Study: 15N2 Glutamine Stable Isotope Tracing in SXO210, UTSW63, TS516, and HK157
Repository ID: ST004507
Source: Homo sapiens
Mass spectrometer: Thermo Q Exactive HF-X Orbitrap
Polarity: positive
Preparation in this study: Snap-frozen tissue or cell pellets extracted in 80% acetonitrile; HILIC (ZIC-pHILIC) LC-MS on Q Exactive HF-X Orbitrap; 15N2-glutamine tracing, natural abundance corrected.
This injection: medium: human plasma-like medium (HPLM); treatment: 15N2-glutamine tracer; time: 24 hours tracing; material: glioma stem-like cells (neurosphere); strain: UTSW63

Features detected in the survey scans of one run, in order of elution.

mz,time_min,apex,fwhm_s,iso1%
215.027,14.33,3.9e4,14,-
158.012,14.33,3.9e4,45,-
432.084,14.33,3.8e4,42,-
88.021,14.33,3.5e4,49,-
194.102,14.33,3.5e4,11,-
107.085,14.33,2.7e4,7,-
434.866,14.33,2.6e4,34,-
722.741,14.33,2.6e4,19,-
246.890,14.33,2.4e4,8,-
240.010,14.35,2.7e5,125,-
227.060,14.35,1.2e5,62,-
122.083,14.35,9.7e4,16,-
496.866,14.35,7.2e4,68,-
465.142,14.35,7.2e4,16,-
316.949,14.35,5.3e4,70,-
545.996,14.35,3.1e4,19,-
158.081,14.35,2.9e4,9,-
193.133,14.35,2.9e4,9,-
184.073,14.35,2.4e4,32,-
239.094,14.37,2.4e5,179,-
224.819,14.37,5.3e4,15,-
552.832,14.37,4.9e4,74,-
262.976,14.37,4.7e4,36,-
335.014,14.37,4.3e4,30,-
124.024,14.37,3.9e4,7,-
322.076,14.37,3.2e4,26,-
476.795,14.37,3.2e4,36,-
237.992,14.37,3.1e4,18,-
337.940,14.37,2.9e4,30,-
85.051,14.37,2.8e4,15,-
226.042,14.37,2.4e4,12,-
365.206,14.37,2.3e4,13,-
385.152,14.39,1.2e5,172,-
75.056,14.39,5.0e4,15,-
142.034,14.39,3.6e4,12,-
352.936,14.39,3.5e4,11,-
81.044,14.39,3.0e4,19,-
555.813,14.39,2.9e4,22,-
73.076,14.39,2.9e4,15,-
225.060,14.39,2.9e4,11,-
